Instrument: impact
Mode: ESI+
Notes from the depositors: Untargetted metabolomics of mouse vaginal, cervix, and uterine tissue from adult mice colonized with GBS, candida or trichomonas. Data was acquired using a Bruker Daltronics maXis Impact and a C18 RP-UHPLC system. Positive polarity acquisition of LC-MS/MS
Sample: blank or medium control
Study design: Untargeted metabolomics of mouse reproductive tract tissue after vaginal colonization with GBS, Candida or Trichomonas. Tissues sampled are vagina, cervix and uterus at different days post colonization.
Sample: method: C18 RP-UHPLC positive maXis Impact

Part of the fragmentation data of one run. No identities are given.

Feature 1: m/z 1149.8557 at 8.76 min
86.098:3 146.982:16 184.074:61 185.078:3 577.522:5 599.500:13 600.501:4 697.481:14 698.490:3 723.495:21 724.501:10 734.564:3 756.550:43 757.555:16 758.558:5 760.587:22 761.593:9 762.593:3 782.447:3 782.567:100 783.569:42 784.575:14

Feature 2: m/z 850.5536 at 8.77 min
86.097:6 146.983:40 162.958:2 164.994:4 184.074:6 185.080:2 577.520:9 578.523:5 599.501:29 600.509:9 601.513:4 723.495:33 724.501:15 725.503:3 782.411:2 782.461:4 782.568:100 783.573:51 784.574:11 848.558:5

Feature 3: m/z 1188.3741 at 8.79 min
86.097:4 146.982:17 184.074:27 577.530:3 599.500:8 649.519:6 723.494:23 724.497:8 725.496:5 756.551:15 757.558:8 760.586:7 773.510:11 774.519:6 782.567:100 783.573:43 784.572:10 808.582:9 810.600:4 832.582:40 833.586:18 834.594:6

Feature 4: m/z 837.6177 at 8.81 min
86.097:3 146.982:12 184.074:100 185.077:5 207.998:2 628.539:2 650.520:11 651.528:12 652.535:5 653.552:7 654.551:3 774.515:6 775.518:9 776.522:2 782.572:3 833.585:7 834.591:15 835.596:5 837.618:3

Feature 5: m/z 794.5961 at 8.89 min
86.096:4 146.982:21 162.956:3 184.075:100 185.078:7 587.539:3 599.497:5 649.523:4 651.535:3 655.565:19 656.568:9 723.498:4 732.498:3 733.512:13 734.519:6 735.532:8 736.532:3 756.552:8 782.567:7 783.568:5 792.589:8 794.603:12

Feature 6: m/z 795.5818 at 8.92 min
86.098:6 146.983:29 162.957:4 184.075:100 185.079:4 577.520:3 599.495:3 649.511:5 650.513:3 655.565:19 656.571:10 723.489:4 733.515:11 734.520:4 735.529:9 739.468:5 756.550:5 773.512:5 782.562:8 783.566:4 792.589:9 793.599:5

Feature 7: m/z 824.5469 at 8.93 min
86.098:6 146.983:48 162.956:6 184.074:100 185.077:6 504.349:5 551.502:14 573.482:14 697.484:40 698.478:17 699.486:5 749.510:5 756.551:98 757.556:52 758.558:14 765.494:7 773.512:5 774.520:6 782.575:10 808.567:5 809.590:5 822.588:5

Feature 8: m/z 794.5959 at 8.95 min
86.098:7 146.982:30 184.074:100 185.078:6 599.504:4 651.539:4 655.567:23 656.574:9 723.495:5 724.496:4 732.502:4 733.513:15 734.521:8 735.531:9 736.538:5 739.469:5 749.511:4 756.558:4 782.569:16 783.571:4 792.589:17 794.601:12

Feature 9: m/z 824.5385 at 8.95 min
86.097:11 146.982:66 162.957:5 184.074:75 441.251:7 526.328:6 551.504:9 552.512:8 573.487:17 574.499:7 627.535:8 649.519:9 697.481:34 698.482:10 699.473:6 749.508:6 756.552:100 757.554:43 758.559:9 773.513:7 782.569:8 810.602:6

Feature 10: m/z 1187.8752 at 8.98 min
86.097:6 146.982:19 184.074:32 599.501:11 600.501:6 723.496:26 724.497:8 749.511:8 756.552:19 757.552:7 760.589:8 773.513:11 774.515:8 782.567:100 783.570:49 784.578:14 808.585:14 809.584:8 810.598:7 832.583:44 833.587:23 834.594:5

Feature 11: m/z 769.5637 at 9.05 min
86.096:5 125.003:2 146.983:26 184.074:100 185.077:5 551.505:3 563.538:3 573.489:4 577.518:4 599.501:6 600.512:2 697.478:4 707.497:5 708.499:3 709.519:7 710.523:2 723.495:6 724.495:4 756.555:8 757.554:3 766.570:7 767.580:5

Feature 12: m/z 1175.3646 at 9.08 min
86.097:5 146.982:27 184.075:50 577.522:4 599.498:8 625.517:4 697.477:6 723.493:20 724.498:11 749.509:9 756.551:33 757.558:18 760.584:13 773.516:6 782.567:100 783.570:45 784.574:11 808.584:28 809.588:12 810.602:9 832.582:26 833.589:14

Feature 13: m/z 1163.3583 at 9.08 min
86.097:5 146.982:20 184.074:34 185.079:4 577.514:4 599.503:11 600.501:4 697.482:6 723.493:24 724.498:9 749.511:4 756.553:24 757.556:11 760.584:8 782.464:3 782.569:100 783.571:48 784.571:11 808.587:15 809.582:8 810.594:4 832.584:7

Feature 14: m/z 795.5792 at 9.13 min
86.096:8 146.983:33 162.959:4 184.074:100 577.524:4 599.499:7 625.519:6 649.526:4 655.566:25 656.571:7 723.492:7 733.516:11 734.519:5 735.528:11 736.534:4 739.462:4 749.508:5 760.580:4 782.571:16 783.571:9 792.589:9 793.594:6

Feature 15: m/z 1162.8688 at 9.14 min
146.983:23 184.074:41 577.515:4 599.499:13 600.501:5 697.478:5 723.496:20 724.499:11 749.508:4 756.554:29 757.555:11 760.582:7 761.586:4 782.568:100 783.569:40 784.578:12 785.578:4 786.602:4 808.582:16 809.584:6 810.598:4 832.580:4

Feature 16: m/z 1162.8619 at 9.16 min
146.983:22 184.074:37 599.503:9 600.510:4 697.481:5 723.493:19 724.501:10 725.497:4 734.566:4 749.514:5 756.553:24 757.552:8 760.581:10 761.582:4 782.569:100 783.571:40 784.569:10 786.598:5 808.583:16 809.586:7 810.594:4 832.585:5

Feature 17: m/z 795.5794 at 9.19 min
86.096:6 146.983:36 162.957:5 164.995:4 184.074:100 185.078:8 599.505:4 625.525:5 649.518:5 655.569:22 656.574:9 723.492:7 733.517:11 734.516:7 735.526:6 739.464:4 749.503:8 756.554:6 782.569:15 783.567:7 792.587:9 793.587:5

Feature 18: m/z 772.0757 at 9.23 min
86.098:3 146.983:22 184.074:100 185.079:5 551.501:4 573.490:4 574.489:2 577.524:3 599.505:6 600.505:2 697.485:6 709.515:6 710.518:3 723.493:8 724.494:4 756.551:11 757.553:4 760.590:3 768.580:3 769.592:5

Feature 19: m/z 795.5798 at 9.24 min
86.096:7 146.982:38 162.957:4 184.074:100 185.077:8 599.506:8 625.514:10 649.522:5 655.568:21 656.569:9 723.494:8 724.490:6 733.516:13 734.520:7 735.525:9 749.507:8 750.508:4 756.554:5 782.569:17 783.570:11 792.585:10 793.592:7

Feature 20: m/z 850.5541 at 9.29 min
86.097:8 146.982:43 164.993:4 184.075:9 577.527:11 578.521:4 599.498:20 600.501:10 601.507:4 723.492:34 724.499:12 725.502:5 782.447:3 782.566:100 783.570:48 784.574:11 848.563:2 850.553:4

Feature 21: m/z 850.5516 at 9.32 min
86.097:3 146.983:32 164.994:2 184.073:6 577.520:12 578.528:4 599.502:23 600.503:10 723.495:27 724.501:12 725.496:3 780.549:3 782.453:3 782.568:100 783.572:49 784.574:13 785.583:3 789.487:2 848.555:2 850.547:3

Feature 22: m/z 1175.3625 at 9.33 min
86.098:7 146.983:32 184.074:60 599.498:7 625.523:8 723.496:22 724.497:15 749.513:13 750.510:8 756.553:30 757.551:12 760.586:14 761.582:7 782.567:100 783.570:49 784.574:12 786.597:8 808.584:62 809.584:35 810.597:11 832.584:17 833.587:9

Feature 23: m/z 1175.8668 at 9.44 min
86.098:6 146.982:25 184.074:52 599.505:9 600.506:5 625.519:11 626.524:5 723.497:23 724.496:10 749.510:15 750.517:13 756.551:26 757.545:8 760.586:10 782.567:100 783.571:39 784.572:12 786.600:12 808.586:75 809.587:30 810.589:13 832.590:7

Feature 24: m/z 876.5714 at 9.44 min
146.983:21 184.075:3 603.533:9 604.540:9 625.519:22 626.521:12 749.511:30 750.513:13 751.521:4 808.583:100 809.591:44 810.595:12 811.595:6

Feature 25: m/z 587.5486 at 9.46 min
558.018:2 587.550:100

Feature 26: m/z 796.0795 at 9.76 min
86.099:7 146.982:52 164.993:7 184.074:100 185.079:5 577.517:7 599.505:15 600.504:4 603.539:11 625.516:15 626.519:7 655.572:8 723.489:18 724.492:6 733.514:4 735.525:5 736.527:4 749.504:15 750.514:11 782.568:32 783.568:12 792.587:7

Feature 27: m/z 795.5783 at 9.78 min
86.097:8 146.982:54 184.074:100 185.078:8 577.517:7 599.502:14 600.501:6 603.529:5 604.533:4 607.556:5 625.513:13 626.515:5 655.561:11 656.560:4 723.489:17 724.499:8 734.516:4 735.528:5 749.514:17 750.511:6 782.567:30 783.570:15

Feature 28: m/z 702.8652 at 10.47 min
90.976:7 129.986:7 158.965:20 216.924:7 226.953:100 265.961:13 294.938:5 362.929:11

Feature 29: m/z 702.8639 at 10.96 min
90.977:8 91.981:2 129.989:5 158.966:19 226.952:100 265.966:5 294.941:6 362.925:12 430.914:4

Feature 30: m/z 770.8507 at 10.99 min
90.976:4 158.965:22 164.009:4 216.921:4 226.952:100 265.966:12 294.940:9 362.929:31 401.939:3 430.912:12 498.900:4 768.566:3

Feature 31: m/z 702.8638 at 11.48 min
90.977:5 129.986:3 158.965:20 226.953:100 227.954:3 265.963:5 294.939:7 362.927:12 430.918:7

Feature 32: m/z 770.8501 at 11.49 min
90.977:6 129.987:4 158.965:13 226.953:100 227.956:9 265.961:7 294.940:8 362.927:24 363.934:2 430.917:20 431.917:2 498.899:3

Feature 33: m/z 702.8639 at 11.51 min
90.977:8 158.965:23 197.976:2 226.952:100 227.957:3 265.964:8 294.939:7 362.925:13 430.911:5

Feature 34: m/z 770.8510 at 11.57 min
90.978:5 129.984:2 158.965:16 226.952:100 227.956:4 265.962:6 294.941:8 362.927:23 430.916:10

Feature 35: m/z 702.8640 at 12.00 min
90.978:6 158.964:28 226.952:100 227.956:3 265.962:6 294.940:7 362.925:10 363.928:2 430.917:4

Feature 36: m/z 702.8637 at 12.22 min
90.978:10 158.964:27 216.926:4 226.952:100 227.957:4 288.921:3 294.942:5 296.862:4 306.898:3 308.893:4 362.925:11 430.915:4
